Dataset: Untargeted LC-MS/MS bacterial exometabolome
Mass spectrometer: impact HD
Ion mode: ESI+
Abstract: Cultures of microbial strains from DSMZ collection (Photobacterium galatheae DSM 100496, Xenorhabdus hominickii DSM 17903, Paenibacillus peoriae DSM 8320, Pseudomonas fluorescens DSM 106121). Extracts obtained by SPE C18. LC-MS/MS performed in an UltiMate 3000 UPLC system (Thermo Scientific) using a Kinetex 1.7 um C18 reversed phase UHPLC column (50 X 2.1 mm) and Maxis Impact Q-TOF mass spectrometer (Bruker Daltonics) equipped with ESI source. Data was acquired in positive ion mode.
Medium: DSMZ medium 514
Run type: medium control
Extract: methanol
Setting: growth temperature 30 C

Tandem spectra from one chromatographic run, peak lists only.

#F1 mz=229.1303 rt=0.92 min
strong (>30%): 116.0292 86.0483 70.0126
medium (5-30%): 83.9957 84.0317 141.0667 110.0287
weak (<5%): 129.0623 113.0661 117.0318

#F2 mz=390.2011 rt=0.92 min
strong (>30%): 189.0578 127.0474 155.0469
medium (5-30%): 255.1239 177.0711 120.0401 226.0938 86.0119 312.1507 70.0129 329.1788 141.0655 169.0663 283.1207 129.0633 175.0874 208.0799 329.1425 198.0954 156.0506 128.0495 361.6888 212.1112 272.1512 266.1095
weak (<5%): 349.0339 86.0490 84.0321

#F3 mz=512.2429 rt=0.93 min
strong (>30%): 244.1070 343.1588 70.0129 414.1892
medium (5-30%): 390.6749 268.1098 315.1618 169.0655 485.2411 171.0452 141.0655 495.2274 155.0471 189.0571 306.1353 344.1628 391.1774 86.0117 339.1508 362.1637 129.0640 245.1085 326.1306 301.1350 512.2459 127.0467 415.1919 381.6721

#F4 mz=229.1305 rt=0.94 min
strong (>30%): 116.0292 86.0484
medium (5-30%): 70.0129 83.9955 141.0655 110.0286 84.0323
weak (<5%): 72.0295

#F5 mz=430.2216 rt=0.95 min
strong (>30%): 189.0578 155.0470 127.0472
medium (5-30%): 86.0485 86.0118 183.1185 70.0129 190.0620 188.0419 240.1494 156.0504 268.1464 128.0509 171.0450 129.0258 143.0814
weak (<5%): 143.0452 430.2224

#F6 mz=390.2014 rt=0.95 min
strong (>30%): 189.0578 127.0472 155.0471
medium (5-30%): 120.0398 177.0712 255.1232 312.1516 86.0121 70.0130 226.0941 141.0658 329.1776 349.0355 208.0809 129.0636
weak (<5%): 283.1213 198.0955 175.0883 156.0503 272.1536 329.1427

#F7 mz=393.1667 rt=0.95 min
strong (>30%): 189.0577 120.0402 86.0119
medium (5-30%): 177.0719 127.0474 155.0472 190.0618 121.0437 70.0126
weak (<5%): 255.1246

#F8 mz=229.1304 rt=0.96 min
strong (>30%): 116.0291 86.0483 70.0126
medium (5-30%): 117.0334 84.0326 141.0655 129.0627
weak (<5%): 83.9949 113.0646

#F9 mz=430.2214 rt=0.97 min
strong (>30%): 189.0580 155.0471 127.0474
medium (5-30%): 86.0481 86.0117 70.0127 183.1191 240.1482 156.0499 190.0602 188.0406 171.0455 268.1460 129.0278
weak (<5%): 143.0458 129.0644 325.1703 211.1175 128.0508

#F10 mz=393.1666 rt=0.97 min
strong (>30%): 189.0579 120.0400
medium (5-30%): 86.0119 177.0713 127.0468 190.0617 121.0437
weak (<5%): 155.0471 70.0129

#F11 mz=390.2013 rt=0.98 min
strong (>30%): 189.0579
medium (5-30%): 120.0402 177.0717 127.0471 155.0470 86.0119 255.1241 312.1509 226.0950 70.0124
weak (<5%): 329.1787 129.0636 141.0655

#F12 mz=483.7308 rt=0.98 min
strong (>30%): 318.1137 187.0785 246.0863 171.0452 201.0963
medium (5-30%): 189.0571 343.1600 86.0119 70.0124 188.0408 357.1637 143.0448 86.0487 143.0818 155.0478 244.1079 454.2210 315.1604 229.0948 129.0636 188.0804 205.0601 268.1065 286.1196 381.6700 438.1938 344.1625 127.0473
